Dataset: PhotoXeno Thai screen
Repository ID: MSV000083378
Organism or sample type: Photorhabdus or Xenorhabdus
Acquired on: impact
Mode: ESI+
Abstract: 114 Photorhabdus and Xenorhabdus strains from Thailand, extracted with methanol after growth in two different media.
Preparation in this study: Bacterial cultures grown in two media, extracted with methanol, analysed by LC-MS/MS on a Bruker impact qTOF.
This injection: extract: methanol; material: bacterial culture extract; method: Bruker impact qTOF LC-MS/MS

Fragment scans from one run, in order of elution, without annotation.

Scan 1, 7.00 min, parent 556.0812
[133.085] 999, [177.112] 639, [124.080] 504, [102.066] 383, [155.098] 370
[221.138] 317, [146.093] 280, [199.125] 234, [243.152] 152, [168.107] 126
[265.166] 125, [534.823] 109, [166.090] 85, [131.070] 69, [188.104] 63
[309.191] 59, [144.075] 59, [190.121] 58

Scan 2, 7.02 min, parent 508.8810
[326.244] 999, [340.260] 870, [100.111] 613, [142.085] 519, [453.343] 519
[213.160] 302, [354.275] 282, [396.801] 268, [225.171] 241, [467.358] 239
[227.176] 213, [114.090] 198, [327.247] 191, [185.165] 168, [341.262] 166
[156.101] 161, [112.086] 143, [454.348] 138

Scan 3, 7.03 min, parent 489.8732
[100.111] 999, [142.085] 987, [340.258] 904, [326.244] 677, [156.102] 450
[354.275] 410, [114.090] 400, [213.160] 353, [133.085] 312, [185.165] 274
[144.076] 265, [227.175] 248, [128.106] 240, [124.079] 233, [102.066] 215
[269.186] 210, [489.871] 187, [166.090] 172

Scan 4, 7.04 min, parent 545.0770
[312.228] 999, [425.312] 300, [313.232] 169, [133.085] 99, [177.112] 76
[426.316] 68, [124.080] 65, [102.066] 55, [199.144] 48, [146.093] 40
[527.814] 34, [155.098] 34, [221.138] 33, [326.244] 23, [168.107] 21

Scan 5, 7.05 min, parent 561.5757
[133.085] 999, [177.112] 611, [124.080] 564, [102.066] 431, [221.138] 338
[155.099] 295, [146.092] 286, [340.259] 236, [168.108] 234, [199.126] 198
[146.027] 186, [166.090] 173, [188.101] 154, [144.076] 146, [254.142] 105
[265.163] 103, [243.151] 96, [535.327] 92

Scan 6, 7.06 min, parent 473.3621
[100.111] 999, [354.275] 959, [340.259] 490, [417.825] 391, [156.101] 390
[142.086] 379, [227.175] 252, [112.086] 251, [239.187] 248, [290.725] 236
[418.327] 188, [368.291] 184, [128.106] 179, [354.777] 160, [241.191] 152
[355.278] 146, [297.733] 136, [114.090] 127

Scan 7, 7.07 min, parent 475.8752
[100.111] 999, [354.275] 854, [340.260] 491, [142.086] 403, [156.101] 391
[417.826] 294, [227.175] 252, [239.187] 223, [112.086] 212, [290.726] 201
[128.106] 175, [368.291] 158, [114.090] 158, [354.777] 147, [241.191] 141
[355.278] 140, [418.327] 135, [297.733] 121

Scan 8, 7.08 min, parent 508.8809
[326.244] 999, [340.259] 598, [453.343] 510, [142.086] 471, [396.802] 369
[100.111] 368, [261.160] 293, [213.160] 257, [245.186] 255, [467.359] 246
[225.171] 244, [233.165] 242, [354.275] 198, [327.247] 187, [227.176] 176
[114.091] 174, [112.086] 171, [397.303] 171

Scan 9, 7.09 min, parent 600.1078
[133.085] 999, [177.112] 666, [155.098] 437, [124.080] 412, [102.066] 380
[221.138] 351, [146.093] 314, [199.125] 251, [243.151] 183, [265.164] 147
[168.107] 139, [340.259] 92, [117.090] 90, [190.120] 90, [188.103] 86
[309.190] 85, [144.077] 82, [166.090] 73

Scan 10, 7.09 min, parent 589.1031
[586.453] 999, [133.085] 845, [177.112] 594, [102.066] 377, [124.080] 371
[155.098] 356, [221.138] 344, [587.457] 337, [199.125] 246, [146.093] 228
[168.106] 174, [243.150] 142, [265.165] 135, [326.242] 117, [275.207] 108
[190.121] 83, [117.091] 81, [188.101] 81

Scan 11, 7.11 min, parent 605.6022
[133.085] 999, [177.112] 748, [124.080] 433, [102.066] 387, [221.138] 331
[155.098] 327, [146.093] 293, [199.125] 279, [327.247] 224, [166.090] 181
[168.107] 170, [144.076] 168, [265.164] 163, [188.103] 151, [243.151] 145
[326.245] 140, [210.116] 138, [328.250] 126

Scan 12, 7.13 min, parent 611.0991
[133.085] 999, [177.112] 699, [124.080] 442, [102.066] 410, [221.138] 378
[155.099] 376, [146.093] 336, [199.125] 271, [168.106] 211, [265.164] 170
[243.151] 158, [190.121] 104, [371.795] 103, [166.090] 95, [188.103] 82
[309.191] 81, [131.070] 72, [117.090] 68

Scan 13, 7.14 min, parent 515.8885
[133.085] 999, [340.259] 787, [102.066] 670, [124.080] 559, [326.244] 471
[100.111] 467, [177.112] 430, [371.794] 427, [354.275] 412, [146.093] 317
[155.098] 270, [467.359] 236, [372.295] 220, [495.852] 188, [142.086] 172
[213.159] 171, [453.343] 156, [227.175] 152

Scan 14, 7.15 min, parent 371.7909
[371.794] 999, [363.281] 581, [129.101] 242, [363.782] 217, [275.207] 187
[312.289] 133, [354.275] 121, [147.112] 118, [250.184] 86, [130.085] 85
[257.197] 84, [195.149] 83, [212.176] 63, [364.284] 59, [285.192] 54
[362.789] 53, [258.181] 52, [268.165] 51

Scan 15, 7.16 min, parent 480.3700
[100.111] 999, [156.101] 536, [354.275] 370, [361.283] 299, [340.259] 290
[424.833] 289, [368.290] 245, [128.106] 221, [297.733] 210, [112.086] 209
[239.187] 178, [241.191] 162, [142.086] 148, [425.335] 139, [227.175] 125
[224.165] 123, [361.785] 111, [283.202] 110

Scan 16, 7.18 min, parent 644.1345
[133.085] 999, [177.112] 578, [221.138] 388, [124.080] 353, [102.066] 330
[155.099] 322, [199.126] 318, [146.093] 266, [265.164] 201, [168.107] 170
[243.152] 160, [371.793] 136, [190.120] 133, [326.244] 123, [117.090] 82
[232.129] 79, [131.069] 77, [175.096] 73

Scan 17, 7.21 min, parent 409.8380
[400.834] 999, [100.111] 739, [205.097] 598, [401.337] 579, [409.840] 546
[142.085] 355, [392.325] 297, [129.102] 288, [156.101] 288, [392.824] 282
[225.123] 265, [298.789] 229, [227.176] 205, [401.834] 188, [114.090] 182
[128.107] 168, [185.163] 160, [340.259] 155

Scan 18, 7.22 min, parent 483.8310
[100.111] 999, [354.275] 434, [156.101] 391, [361.283] 292, [368.290] 236
[424.833] 230, [297.734] 218, [128.106] 192, [142.086] 192, [340.259] 188
[112.086] 187, [241.191] 178, [239.187] 178, [361.785] 125, [227.176] 123
[425.335] 109, [234.183] 103, [224.164] 96

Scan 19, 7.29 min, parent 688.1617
[326.243] 999, [439.328] 482, [133.085] 441, [177.112] 214, [124.080] 191
[102.066] 160, [327.245] 146, [552.410] 146, [146.094] 131, [221.138] 126
[155.098] 123, [440.331] 107, [168.107] 89, [243.151] 81, [199.124] 74
[144.076] 55, [188.103] 51, [117.090] 50

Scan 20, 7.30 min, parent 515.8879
[340.259] 999, [326.244] 928, [100.111] 701, [142.086] 610, [354.275] 425
[453.343] 310, [467.359] 308, [213.160] 298, [460.352] 291, [403.810] 281
[225.171] 251, [227.176] 246, [114.090] 222, [396.801] 222, [341.263] 203
[495.852] 196, [112.086] 183, [185.165] 182

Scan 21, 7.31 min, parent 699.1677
[340.259] 999, [326.243] 833, [133.085] 582, [453.344] 480, [177.111] 328
[199.125] 236, [124.080] 226, [439.327] 176, [102.067] 155, [454.344] 153
[341.262] 148, [327.247] 148, [146.093] 128, [155.100] 124, [117.090] 109
[168.107] 107, [221.138] 104, [566.428] 96

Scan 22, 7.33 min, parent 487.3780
[100.111] 999, [156.101] 495, [354.275] 477, [368.291] 403, [431.841] 265
[128.106] 236, [241.191] 222, [112.086] 205, [239.187] 195, [304.741] 193
[224.164] 150, [227.175] 137, [382.307] 126, [368.792] 118, [432.342] 115
[142.086] 108, [133.085] 102, [283.202] 98

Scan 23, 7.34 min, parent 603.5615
[133.085] 999, [177.112] 651, [124.080] 583, [102.066] 477, [146.093] 441
[155.099] 324, [221.138] 321, [199.125] 277, [168.107] 190, [243.151] 149
[265.165] 146, [166.090] 129, [144.076] 120, [190.119] 103, [188.104] 83
[117.090] 83, [131.070] 79, [309.191] 73

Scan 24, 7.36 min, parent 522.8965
[133.085] 999, [340.259] 780, [100.111] 605, [102.066] 602, [124.080] 595
[177.112] 460, [354.275] 429, [467.360] 332, [146.093] 315, [326.244] 304
[155.099] 282, [142.085] 240, [156.102] 180, [213.160] 178, [227.175] 177
[481.375] 147, [368.291] 142, [341.263] 129

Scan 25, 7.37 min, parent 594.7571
[133.085] 999, [358.216] 831, [177.112] 674, [124.080] 460, [102.066] 380
[146.093] 340, [471.300] 321, [155.098] 290, [221.138] 273, [199.125] 226
[359.217] 187, [144.076] 164, [168.106] 160, [265.164] 147, [166.090] 130
[472.302] 125, [243.150] 117, [188.102] 114

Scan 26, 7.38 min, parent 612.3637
[340.259] 999, [133.085] 546, [177.112] 423, [124.080] 303, [453.343] 263
[102.066] 255, [146.093] 219, [155.099] 207, [341.262] 193, [221.138] 169
[199.125] 141, [168.107] 123, [166.090] 95, [243.151] 91, [100.111] 90
[265.165] 79, [454.346] 78, [610.007] 77

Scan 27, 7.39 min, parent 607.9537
[133.085] 999, [340.260] 604, [177.112] 578, [124.080] 498, [102.066] 410
[146.093] 304, [221.138] 288, [155.098] 259, [199.125] 204, [453.343] 180
[166.090] 145, [168.107] 145, [243.151] 135, [188.103] 124, [144.076] 116
[265.163] 116, [210.116] 97, [190.120] 88

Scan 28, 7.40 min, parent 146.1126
[103.054] 999, [105.044] 191, [143.073] 139, [131.049] 99, [115.053] 94
[116.005] 94, [107.057] 92, [130.070] 92, [134.091] 84, [102.045] 81
[131.901] 81, [129.056] 78, [131.001] 78, [118.064] 73, [128.049] 73
[125.009] 68, [95.050] 65, [116.924] 63

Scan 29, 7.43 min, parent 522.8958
[340.259] 999, [100.111] 879, [467.359] 511, [142.086] 493, [354.275] 434
[326.244] 365, [410.817] 252, [213.159] 220, [133.085] 219, [156.101] 203
[225.170] 197, [341.262] 191, [112.086] 186, [227.175] 177, [481.374] 167
[124.080] 155, [403.810] 154, [114.090] 148

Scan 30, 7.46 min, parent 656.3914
[133.085] 999, [177.112] 584, [124.079] 441, [102.066] 346, [221.138] 324
[146.093] 293, [155.098] 271, [439.328] 244, [199.125] 196, [326.243] 191
[188.103] 176, [166.090] 175, [243.152] 169, [168.107] 160, [265.165] 128
[232.129] 117, [144.077] 109, [190.120] 101

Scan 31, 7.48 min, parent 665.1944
[133.085] 999, [177.112] 613, [124.080] 476, [102.066] 331, [155.098] 330
[146.093] 300, [221.138] 271, [199.125] 236, [166.090] 228, [168.107] 187
[188.103] 182, [243.150] 179, [144.077] 175, [265.165] 153, [117.090] 137
[210.116] 136, [232.130] 106, [490.843] 105

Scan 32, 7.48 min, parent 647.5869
[298.212] 999, [133.085] 727, [411.296] 582, [124.080] 430, [177.112] 397
[102.066] 278, [221.138] 236, [146.093] 222, [299.216] 215, [155.098] 209
[524.379] 180, [168.107] 166, [199.125] 160, [166.089] 133, [188.103] 126
[265.164] 124, [412.299] 119, [190.120] 107

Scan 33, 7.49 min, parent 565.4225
[326.243] 999, [133.085] 781, [340.259] 530, [102.066] 503, [124.080] 489
[142.086] 389, [177.112] 372, [453.343] 342, [327.246] 305, [146.093] 247
[213.159] 240, [100.111] 221, [155.098] 208, [439.328] 127, [221.138] 124
[185.164] 119, [227.175] 114, [225.170] 112

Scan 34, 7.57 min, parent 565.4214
[133.085] 999, [124.079] 656, [102.066] 584, [326.244] 518, [177.112] 445
[146.093] 363, [340.260] 352, [453.343] 257, [155.098] 225, [142.086] 217
[168.107] 152, [327.247] 148, [144.077] 136, [100.111] 135, [213.159] 132
[221.138] 128, [166.090] 118, [199.125] 107

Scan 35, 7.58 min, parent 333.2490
[213.159] 999, [199.162] 648, [185.164] 631, [326.242] 539, [129.101] 496
[312.228] 495, [228.233] 355, [144.044] 271, [235.180] 268, [105.069] 202
[130.083] 158, [143.121] 133, [179.962] 133, [331.296] 129, [327.245] 124
[114.089] 119, [313.233] 119, [270.203] 116

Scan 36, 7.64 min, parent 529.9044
[100.111] 999, [340.259] 678, [354.275] 663, [133.085] 441, [142.086] 349
[102.066] 336, [124.079] 322, [410.817] 304, [156.101] 262, [481.374] 235
[474.367] 221, [239.187] 216, [177.112] 205, [112.086] 196, [227.176] 184
[326.243] 175, [467.360] 170, [146.093] 161

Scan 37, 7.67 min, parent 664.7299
[133.085] 999, [124.080] 553, [177.112] 518, [102.066] 364, [146.093] 344
[155.099] 292, [221.139] 271, [199.125] 208, [144.075] 203, [166.089] 195
[168.107] 188, [188.103] 170, [210.116] 148, [117.090] 143, [190.120] 136
[243.151] 122, [265.166] 118, [232.131] 101

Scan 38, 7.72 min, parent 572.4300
[326.243] 999, [453.343] 325, [340.259] 279, [213.160] 181, [327.247] 168
[100.111] 90, [454.346] 79, [142.085] 75, [133.085] 70, [124.080] 52
[341.262] 49, [102.066] 48, [210.149] 44, [185.165] 43, [467.359] 37
[227.175] 34, [177.112] 31, [354.275] 30

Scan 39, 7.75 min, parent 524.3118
[133.085] 999, [102.066] 987, [124.079] 826, [129.102] 509, [177.111] 384
[100.111] 371, [147.113] 360, [146.094] 344, [155.098] 216, [130.085] 203
[520.339] 190, [98.058] 187, [282.241] 183, [190.052] 159, [128.105] 143
[144.076] 131, [521.347] 125, [221.137] 124

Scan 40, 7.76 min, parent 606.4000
[133.085] 999, [102.066] 847, [124.080] 630, [358.216] 398, [177.112] 285
[146.093] 263, [118.067] 219, [155.098] 187, [217.137] 187, [245.131] 179
[485.315] 153, [372.230] 153, [142.086] 143, [100.111] 136, [168.106] 132
[114.090] 128, [144.076] 122, [166.089] 107

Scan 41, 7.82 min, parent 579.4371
[133.085] 999, [340.259] 709, [102.066] 640, [124.080] 639, [177.112] 524
[326.244] 441, [100.111] 419, [146.093] 357, [142.086] 310, [354.275] 253
[467.359] 241, [155.098] 216, [156.101] 186, [168.107] 163, [221.138] 157
[199.125] 157, [327.246] 154, [341.263] 152

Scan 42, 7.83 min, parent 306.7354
[275.208] 999, [258.181] 449, [129.102] 314, [147.112] 256, [130.086] 201
[276.210] 129, [195.149] 122, [259.184] 95, [212.176] 80, [230.185] 74
[101.106] 72, [102.090] 67, [213.160] 54, [260.197] 48, [112.074] 47
[294.280] 43, [97.099] 40, [107.083] 39

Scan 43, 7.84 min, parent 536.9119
[133.085] 999, [354.275] 766, [100.111] 755, [102.066] 725, [124.080] 673
[146.093] 432, [177.112] 420, [340.260] 345, [481.375] 339, [155.099] 285
[142.085] 266, [156.101] 242, [417.826] 235, [355.277] 207, [239.186] 204
[368.292] 157, [221.138] 146, [227.175] 139

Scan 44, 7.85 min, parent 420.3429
[276.709] 999, [411.340] 887, [220.168] 670, [333.252] 648, [326.244] 538
[411.842] 419, [277.211] 355, [333.753] 339, [175.087] 210, [389.325] 184
[196.133] 159, [142.085] 145, [412.342] 140, [213.160] 121, [389.827] 109
[327.245] 102, [114.091] 98, [288.171] 95

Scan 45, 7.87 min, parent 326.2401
[185.165] 999, [213.159] 520, [100.075] 385, [114.091] 249, [186.169] 187
[129.101] 150, [152.948] 127, [326.244] 122, [134.978] 81, [196.132] 80
[185.128] 78, [128.070] 71, [125.026] 70, [130.064] 61, [154.160] 60
[152.143] 56, [210.154] 54, [298.218] 50

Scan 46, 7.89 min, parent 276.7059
[220.088] 999, [150.129] 538, [185.164] 367, [114.090] 348, [213.160] 342
[192.094] 321, [129.101] 233, [258.181] 232, [235.112] 205, [205.101] 177
[196.133] 165, [130.086] 142, [147.112] 129, [203.086] 128, [142.086] 95
[191.085] 85, [208.085] 81, [204.095] 73

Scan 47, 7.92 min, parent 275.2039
[114.090] 999, [150.129] 664, [185.165] 434, [213.160] 373, [196.134] 314
[236.082] 265, [142.084] 158, [182.118] 154, [208.088] 145, [131.118] 144
[147.111] 138, [154.121] 118, [207.083] 106, [130.087] 96, [181.076] 95
[212.177] 95, [100.076] 90, [101.106] 86

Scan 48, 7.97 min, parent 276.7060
[220.088] 999, [192.093] 282, [205.101] 149, [235.111] 126, [150.129] 98
[203.085] 91, [185.165] 68, [114.089] 61, [191.085] 54, [129.101] 51
[231.081] 36, [213.161] 34, [221.093] 34, [115.053] 30, [196.134] 29
[263.110] 28, [204.092] 28, [202.077] 26

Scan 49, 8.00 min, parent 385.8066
[100.111] 999, [326.244] 482, [175.086] 277, [220.167] 231, [234.183] 187
[340.259] 184, [354.276] 173, [213.160] 172, [136.975] 163, [196.133] 153
[129.102] 152, [210.148] 146, [385.811] 134, [377.297] 132, [101.115] 128
[297.731] 128, [333.242] 126, [221.165] 123

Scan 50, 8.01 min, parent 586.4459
[340.259] 999, [100.111] 416, [467.359] 346, [133.085] 289, [354.275] 276
[124.080] 205, [341.262] 178, [102.066] 174, [142.085] 145, [177.112] 144
[326.243] 133, [227.175] 112, [156.101] 109, [146.093] 99, [481.375] 81
[155.098] 81, [213.159] 79, [468.361] 70

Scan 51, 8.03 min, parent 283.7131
[228.232] 999, [192.093] 537, [220.088] 484, [269.074] 401, [191.085] 347
[253.042] 246, [254.050] 202, [203.085] 193, [202.078] 121, [204.092] 91
[193.096] 87, [221.092] 83, [205.102] 68, [227.026] 63, [270.078] 58
[219.080] 50, [172.021] 45, [155.058] 35

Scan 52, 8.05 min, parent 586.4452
[340.259] 999, [100.111] 635, [354.275] 468, [467.359] 390, [133.085] 325
[142.085] 240, [102.066] 214, [124.080] 213, [481.373] 211, [326.243] 204
[341.262] 189, [156.101] 185, [177.112] 163, [213.159] 142, [146.093] 133
[227.175] 120, [355.278] 109, [224.164] 99

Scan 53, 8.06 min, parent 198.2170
[98.060] 999, [154.073] 930, [97.099] 883, [112.026] 837, [107.010] 790
[142.040] 779, [107.059] 720, [95.082] 581, [99.065] 569, [169.148] 546
[136.047] 535, [147.118] 511, [179.123] 500, [116.975] 488, [141.046] 476
[185.001] 453, [100.073] 441, [122.016] 441

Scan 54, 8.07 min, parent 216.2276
[198.221] 999, [191.084] 359, [214.162] 336, [97.100] 287, [178.077] 176
[192.092] 168, [114.037] 135, [134.955] 116, [202.076] 116, [165.069] 115
[189.070] 115, [105.070] 99, [199.221] 99, [102.037] 94, [203.086] 93
[213.066] 89, [190.078] 88, [168.066] 82

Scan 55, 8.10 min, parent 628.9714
[133.085] 999, [124.080] 590, [102.066] 579, [177.112] 440, [326.244] 400
[146.093] 374, [340.259] 302, [155.098] 240, [168.107] 193, [199.125] 186
[142.086] 185, [166.089] 174, [144.076] 166, [221.138] 165, [117.090] 161
[100.111] 152, [188.102] 121, [210.116] 107

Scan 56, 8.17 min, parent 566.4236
[133.085] 999, [102.066] 792, [124.079] 699, [326.243] 371, [210.148] 364
[177.112] 347, [146.093] 277, [340.259] 267, [196.133] 228, [566.428] 201
[144.076] 159, [453.343] 134, [155.098] 128, [100.110] 126, [117.090] 125
[168.106] 95, [213.160] 78, [166.089] 73

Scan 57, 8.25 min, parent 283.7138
[248.107] 999, [189.078] 459, [220.112] 441, [174.055] 367, [280.133] 365
[220.088] 290, [249.110] 281, [117.069] 161, [203.086] 154, [205.101] 153
[221.115] 125, [281.136] 118, [190.081] 98, [104.048] 91, [192.093] 87
[100.111] 84, [230.096] 77, [204.091] 66

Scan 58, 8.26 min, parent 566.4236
[133.085] 999, [102.066] 870, [124.080] 563, [210.148] 483, [326.244] 391
[177.112] 313, [146.093] 212, [566.427] 204, [439.329] 137, [155.099] 124
[100.110] 120, [327.247] 109, [213.158] 103, [144.076] 100, [156.101] 98
[196.133] 92, [142.085] 78, [99.079] 78

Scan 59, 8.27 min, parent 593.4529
[100.111] 999, [354.275] 861, [340.260] 774, [133.085] 698, [124.080] 471
[102.066] 421, [481.374] 419, [177.112] 369, [156.101] 329, [146.093] 318
[467.358] 278, [368.290] 230, [142.086] 214, [155.099] 212, [355.279] 197
[224.165] 189, [227.176] 170, [128.106] 165

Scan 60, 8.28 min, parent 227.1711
[212.237] 999, [145.929] 201, [124.933] 176, [213.239] 170, [126.967] 113
[181.098] 110, [188.070] 107, [103.054] 100, [116.969] 92, [224.129] 85
[105.068] 70, [124.964] 62, [95.083] 61, [97.099] 61, [129.944] 59
[156.979] 59, [203.087] 56, [142.041] 55

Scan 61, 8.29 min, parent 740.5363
[340.259] 999, [326.243] 866, [453.343] 598, [133.085] 314, [210.149] 285
[100.111] 284, [580.442] 217, [213.159] 216, [341.263] 202, [327.247] 174
[454.345] 149, [102.066] 145, [467.360] 142, [185.164] 141, [484.374] 141
[227.175] 114, [124.080] 109, [224.165] 94

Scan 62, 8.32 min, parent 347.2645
[100.111] 999, [326.243] 406, [150.129] 234, [227.176] 203, [213.159] 154
[220.167] 143, [185.165] 134, [327.247] 119, [210.148] 113, [196.133] 100
[114.090] 99, [340.259] 99, [249.196] 92, [101.114] 81, [105.069] 76
[129.102] 71, [290.722] 69, [235.183] 60

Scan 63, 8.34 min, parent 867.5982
[340.259] 999, [326.244] 491, [354.275] 466, [453.343] 443, [100.111] 432
[467.359] 428, [580.443] 310, [210.148] 263, [341.262] 185, [693.525] 177
[213.160] 145, [227.175] 128, [454.346] 126, [355.278] 120, [133.085] 112
[581.446] 97, [468.361] 96, [196.133] 81

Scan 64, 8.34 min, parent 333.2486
[220.166] 999, [171.148] 719, [97.099] 696, [129.101] 674, [95.084] 662
[292.135] 651, [179.963] 640, [144.043] 629, [213.159] 595, [115.087] 561
[137.134] 550, [276.708] 550, [260.201] 517, [270.181] 517, [121.099] 494
[213.098] 494, [253.072] 471, [186.013] 449

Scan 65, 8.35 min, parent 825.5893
[326.244] 999, [439.327] 535, [133.085] 382, [340.260] 226, [552.412] 178
[196.133] 177, [177.113] 175, [213.158] 164, [453.342] 158, [327.248] 147
[440.329] 144, [100.110] 141, [124.080] 141, [102.067] 139, [553.412] 113
[166.090] 104, [146.092] 99, [117.090] 92

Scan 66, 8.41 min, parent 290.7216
[100.111] 999, [157.137] 98, [114.089] 91, [227.174] 79, [213.159] 77
[172.025] 72, [164.146] 68, [101.113] 64, [199.181] 58, [128.107] 53
[220.184] 42, [288.289] 42, [185.166] 39, [244.203] 39, [129.103] 37
[210.148] 35, [203.982] 33, [142.084] 31

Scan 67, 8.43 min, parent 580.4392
[133.085] 999, [102.066] 861, [124.079] 770, [177.112] 363, [210.149] 298
[340.259] 290, [146.093] 286, [100.111] 236, [155.098] 145, [144.076] 139
[166.090] 116, [99.079] 104, [117.089] 102, [580.443] 100, [168.107] 97
[221.138] 72, [188.102] 68, [210.116] 64

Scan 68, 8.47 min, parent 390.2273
[326.243] 999, [220.167] 683, [196.133] 482, [114.090] 390, [213.159] 334
[150.129] 322, [276.710] 291, [185.165] 270, [142.086] 233, [235.180] 217
[327.246] 168, [277.211] 73, [197.136] 46, [255.170] 45, [227.175] 44
[164.128] 38, [186.167] 29, [214.163] 29

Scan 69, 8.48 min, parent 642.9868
[133.085] 999, [102.066] 517, [124.080] 513, [177.112] 503, [146.093] 313
[155.098] 228, [340.259] 199, [221.138] 160, [166.090] 159, [326.243] 156
[144.076] 153, [117.090] 150, [168.107] 145, [100.111] 131, [157.121] 126
[354.274] 114, [99.079] 107, [156.101] 107

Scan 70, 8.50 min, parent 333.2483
[317.074] 999, [326.243] 839, [220.167] 544, [150.129] 389, [276.709] 372
[142.085] 275, [114.090] 262, [213.160] 202, [196.134] 197, [185.164] 184
[318.078] 151, [239.026] 138, [327.247] 136, [277.212] 120, [319.072] 64
[164.126] 54, [255.171] 48, [206.169] 40

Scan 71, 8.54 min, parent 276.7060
[220.088] 999, [192.093] 320, [235.111] 183, [205.101] 167, [203.083] 127
[129.102] 70, [221.092] 55, [213.158] 49, [105.068] 48, [204.094] 48
[191.085] 41, [142.040] 41, [202.079] 36, [231.080] 35, [155.060] 30
[219.078] 29, [218.191] 28, [105.031] 26

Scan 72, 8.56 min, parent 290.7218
[100.111] 999, [105.068] 346, [211.139] 139, [122.096] 118, [191.115] 111
[114.089] 107, [150.129] 103, [185.166] 90, [157.136] 79, [213.176] 74
[213.160] 63, [152.948] 60, [211.163] 60, [199.182] 59, [182.116] 54
[191.085] 52, [129.100] 51, [170.959] 50

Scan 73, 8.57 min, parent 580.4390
[133.085] 999, [102.066] 766, [124.080] 641, [177.112] 301, [146.093] 259
[144.076] 183, [155.098] 179, [166.090] 109, [188.103] 97, [168.107] 97
[117.090] 89, [131.069] 77, [134.088] 70, [99.079] 67, [221.138] 58
[111.071] 52, [115.075] 47, [190.119] 47

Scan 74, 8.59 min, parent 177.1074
[128.060] 999, [118.064] 559, [117.069] 536, [115.053] 512, [101.001] 481
[103.055] 379, [129.044] 319, [132.042] 301, [105.068] 253, [127.987] 235
[101.947] 229, [121.073] 211, [134.957] 211, [140.981] 205, [117.958] 199
[157.076] 199, [95.081] 193, [109.102] 175
